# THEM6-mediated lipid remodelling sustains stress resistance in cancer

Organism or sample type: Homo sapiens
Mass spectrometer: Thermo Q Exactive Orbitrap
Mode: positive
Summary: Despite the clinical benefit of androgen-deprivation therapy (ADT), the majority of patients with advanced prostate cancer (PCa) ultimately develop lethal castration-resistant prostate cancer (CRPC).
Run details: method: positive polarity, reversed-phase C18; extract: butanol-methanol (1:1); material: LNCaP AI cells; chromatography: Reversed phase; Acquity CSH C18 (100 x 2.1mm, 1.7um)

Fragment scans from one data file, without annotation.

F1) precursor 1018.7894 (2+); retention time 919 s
peaks:
- [149.044, 9.7]
- [221.084, 20.7]
- [222.087, 4.8]
- [223.063, 17.5]
- [225.043, 42.7]
- [226.044, 5.1]
- [239.096, 44.0]
- [240.097, 5.3]
- [281.050, 10.2]
- [285.010, 21.1]
- [293.792, 4.7]
- [299.061, 76.1]
- [300.063, 17.6]
- [301.060, 5.5]
- [355.070, 100.0]
- [356.070, 35.4]
- [357.070, 21.9]
- [359.028, 36.6]
- [360.030, 16.4]
- [371.103, 6.3]
- [372.101, 4.7]
- [415.036, 15.0]
- [429.088, 32.4]
- [430.089, 9.1]
- [475.538, 4.4]
- [497.920, 5.0]
- [533.839, 4.9]
- [535.078, 4.8]
- [603.317, 4.4]
- [661.538, 5.4]
- [682.195, 5.3]
- [1493.639, 6.0]
- [1567.516, 6.2]
- [1922.063, 5.5]

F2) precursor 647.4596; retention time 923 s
peaks:
- [59.300, 1.9]
- [61.385, 2.0]
- [115.559, 2.2]
- [118.434, 2.2]
- [149.408, 2.1]
- [151.708, 2.0]
- [202.811, 2.1]
- [229.345, 2.4]
- [262.375, 2.4]
- [441.290, 9.1]
- [647.459, 100.0]

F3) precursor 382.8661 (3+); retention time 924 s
peaks:
- [142.948, 6.7]
- [164.930, 64.4]
- [244.896, 6.3]
- [262.907, 17.4]
- [266.878, 44.4]
- [284.889, 100.0]
- [346.844, 4.5]
- [364.855, 4.7]

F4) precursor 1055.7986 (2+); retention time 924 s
peaks:
- [149.045, 11.8]
- [221.084, 18.5]
- [223.063, 18.4]
- [225.043, 32.6]
- [226.043, 4.4]
- [239.095, 28.4]
- [240.096, 6.5]
- [281.051, 16.4]
- [285.009, 20.1]
- [299.062, 72.7]
- [300.063, 22.0]
- [301.061, 10.5]
- [341.018, 5.3]
- [355.070, 100.0]
- [356.070, 33.7]
- [357.068, 16.3]
- [359.028, 49.9]
- [360.030, 14.0]
- [361.028, 6.1]
- [369.124, 4.7]
- [371.102, 5.5]
- [415.036, 10.4]
- [429.090, 34.2]
- [430.090, 13.8]
- [431.088, 6.0]
- [503.109, 5.7]

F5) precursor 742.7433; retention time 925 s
peaks:
- [55.962, 4.4]
- [94.100, 5.0]
- [133.050, 4.9]
- [172.023, 4.6]
- [208.252, 5.1]
- [408.817, 8.7]
- [426.829, 10.1]
- [510.767, 41.7]
- [528.779, 100.0]
- [543.219, 5.7]
- [546.789, 72.0]
- [597.802, 5.0]
- [602.255, 6.0]

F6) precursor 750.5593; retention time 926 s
peaks:
- [88.112, 100.0]

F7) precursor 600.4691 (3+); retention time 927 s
peaks:
- [133.086, 16.9]
- [177.112, 13.7]
- [284.889, 10.2]
- [386.838, 31.9]
- [404.848, 100.0]
- [415.254, 34.1]
- [600.472, 8.0]

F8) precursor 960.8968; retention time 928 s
peaks:
- [68.034, 10.2]
- [107.890, 10.9]
- [603.529, 18.7]
- [661.610, 100.0]
- [666.746, 19.9]
- [733.573, 13.6]

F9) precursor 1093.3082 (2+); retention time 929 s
peaks:
- [167.055, 4.3]
- [186.462, 4.3]
- [221.084, 30.4]
- [223.064, 22.5]
- [225.043, 35.2]
- [227.022, 5.3]
- [239.095, 51.4]
- [241.093, 10.4]
- [265.248, 4.9]
- [281.052, 11.9]
- [281.114, 5.4]
- [285.010, 31.0]
- [299.061, 85.8]
- [300.063, 22.0]
- [341.018, 9.5]
- [355.070, 100.0]
- [356.070, 49.2]
- [357.068, 31.8]
- [359.027, 42.7]
- [360.028, 12.2]
- [369.232, 5.3]
- [371.100, 9.9]
- [394.404, 5.2]
- [401.671, 4.9]
- [416.032, 5.3]
- [429.089, 39.3]
- [430.091, 11.4]
- [431.087, 11.0]
- [507.794, 6.0]
- [948.946, 6.7]
- [1718.802, 7.0]
- [1970.112, 8.6]
- [2123.363, 7.8]

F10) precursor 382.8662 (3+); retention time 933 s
peaks:
- [142.948, 8.3]
- [164.930, 73.1]
- [244.896, 7.3]
- [262.907, 17.7]
- [266.878, 45.3]
- [284.889, 100.0]
- [364.856, 4.0]

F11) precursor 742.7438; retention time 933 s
peaks:
- [59.050, 8.0]
- [258.959, 4.9]
- [408.823, 6.6]
- [410.750, 5.6]
- [426.830, 11.0]
- [448.813, 7.3]
- [449.493, 5.8]
- [492.746, 5.4]
- [510.770, 40.6]
- [528.777, 100.0]
- [546.789, 59.0]
- [730.286, 5.2]

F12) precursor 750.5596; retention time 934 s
peaks:
- [88.112, 100.0]

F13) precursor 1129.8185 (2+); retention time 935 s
peaks:
- [221.084, 20.6]
- [223.063, 14.8]
- [225.043, 28.2]
- [226.044, 6.7]
- [239.095, 43.8]
- [240.096, 6.7]
- [281.051, 17.5]
- [285.009, 21.8]
- [295.103, 12.2]
- [299.062, 69.0]
- [300.062, 18.7]
- [341.020, 10.3]
- [355.070, 100.0]
- [356.070, 34.7]
- [357.069, 16.5]
- [359.029, 40.0]
- [360.029, 12.8]
- [361.029, 7.2]
- [371.101, 9.7]
- [415.039, 8.7]
- [429.089, 38.3]
- [430.089, 15.4]
- [431.089, 9.1]
- [503.111, 7.3]

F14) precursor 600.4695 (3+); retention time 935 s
peaks:
- [133.086, 19.3]
- [177.112, 10.9]
- [284.889, 4.3]
- [386.838, 22.0]
- [404.848, 100.0]
- [415.254, 40.9]
- [600.471, 8.5]

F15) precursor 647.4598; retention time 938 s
peaks:
- [197.991, 2.6]
- [221.041, 2.7]
- [441.291, 5.3]
- [471.293, 3.1]
- [498.247, 2.9]
- [579.734, 2.9]
- [647.459, 100.0]

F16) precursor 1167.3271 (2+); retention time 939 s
peaks:
- [167.055, 6.9]
- [221.084, 23.1]
- [223.064, 11.3]
- [225.043, 34.5]
- [226.044, 8.9]
- [227.021, 4.3]
- [239.095, 44.8]
- [240.096, 8.6]
- [281.052, 14.7]
- [285.009, 18.2]
- [295.104, 9.2]
- [299.062, 74.7]
- [300.063, 18.3]
- [301.060, 8.9]
- [341.018, 11.7]
- [355.070, 100.0]
- [356.070, 45.6]
- [357.067, 26.7]
- [359.029, 36.5]
- [360.028, 15.3]
- [361.024, 12.2]
- [371.103, 9.7]
- [415.036, 13.0]
- [429.089, 36.8]
- [430.091, 19.1]
- [431.087, 12.9]
- [503.109, 6.9]

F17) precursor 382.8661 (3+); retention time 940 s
peaks:
- [142.948, 7.5]
- [164.930, 63.8]
- [244.896, 6.9]
- [262.907, 20.5]
- [266.878, 42.1]
- [284.889, 100.0]
- [364.855, 5.1]

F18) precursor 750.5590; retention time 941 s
peaks:
- [88.112, 100.0]

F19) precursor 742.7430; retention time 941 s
peaks:
- [54.896, 4.7]
- [59.050, 4.3]
- [87.928, 4.6]
- [171.928, 5.0]
- [244.129, 5.4]
- [247.826, 5.1]
- [408.815, 9.2]
- [510.767, 35.7]
- [528.777, 100.0]
- [546.789, 63.6]

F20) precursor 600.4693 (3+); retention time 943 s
peaks:
- [133.086, 19.0]
- [177.113, 13.1]
- [284.890, 7.6]
- [386.836, 19.8]
- [404.848, 100.0]
- [415.254, 35.2]
- [600.471, 8.6]

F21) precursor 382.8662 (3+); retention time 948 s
peaks:
- [142.948, 10.6]
- [164.930, 67.4]
- [244.896, 6.6]
- [262.907, 17.9]
- [266.878, 46.1]
- [284.889, 100.0]
- [346.846, 4.2]
- [364.855, 6.4]

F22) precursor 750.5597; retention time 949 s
peaks:
- [88.112, 100.0]

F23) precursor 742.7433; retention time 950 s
peaks:
- [344.949, 8.8]
- [408.822, 10.5]
- [426.827, 33.2]
- [430.140, 8.1]
- [448.810, 9.2]
- [492.752, 9.8]
- [494.286, 7.6]
- [510.767, 47.3]
- [528.777, 100.0]
- [546.789, 98.5]
- [567.862, 9.7]
- [645.440, 8.6]
- [725.518, 7.9]

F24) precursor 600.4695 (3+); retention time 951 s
peaks:
- [133.086, 20.7]
- [177.112, 13.0]
- [284.890, 8.1]
- [386.836, 32.2]
- [404.848, 100.0]
- [415.254, 38.8]
- [600.472, 7.7]

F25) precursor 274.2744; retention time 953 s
peaks:
- [61.931, 0.8]
- [91.368, 1.9]
- [214.334, 1.1]
- [274.274, 100.0]

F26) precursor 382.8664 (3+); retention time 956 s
peaks:
- [142.948, 9.0]
- [164.930, 70.1]
- [244.897, 6.0]
- [262.907, 18.7]
- [266.878, 44.0]
- [284.889, 100.0]
- [346.845, 4.1]
- [364.854, 4.9]

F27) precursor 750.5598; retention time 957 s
peaks:
- [88.112, 100.0]

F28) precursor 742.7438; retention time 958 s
peaks:
- [63.002, 4.7]
- [64.911, 4.6]
- [68.995, 4.6]
- [81.978, 4.4]
- [177.987, 6.8]
- [204.062, 5.3]
- [303.003, 6.0]
- [308.229, 5.8]
- [510.768, 43.9]
- [528.778, 100.0]
- [540.194, 5.9]
- [546.790, 60.1]
- [699.038, 5.8]

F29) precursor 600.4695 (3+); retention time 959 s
peaks:
- [133.086, 22.7]
- [177.112, 16.5]
- [284.889, 8.1]
- [386.837, 34.9]
- [404.848, 100.0]
- [415.255, 47.4]
- [600.464, 16.6]

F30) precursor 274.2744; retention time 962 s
peaks:
- [126.984, 0.7]
- [274.274, 100.0]
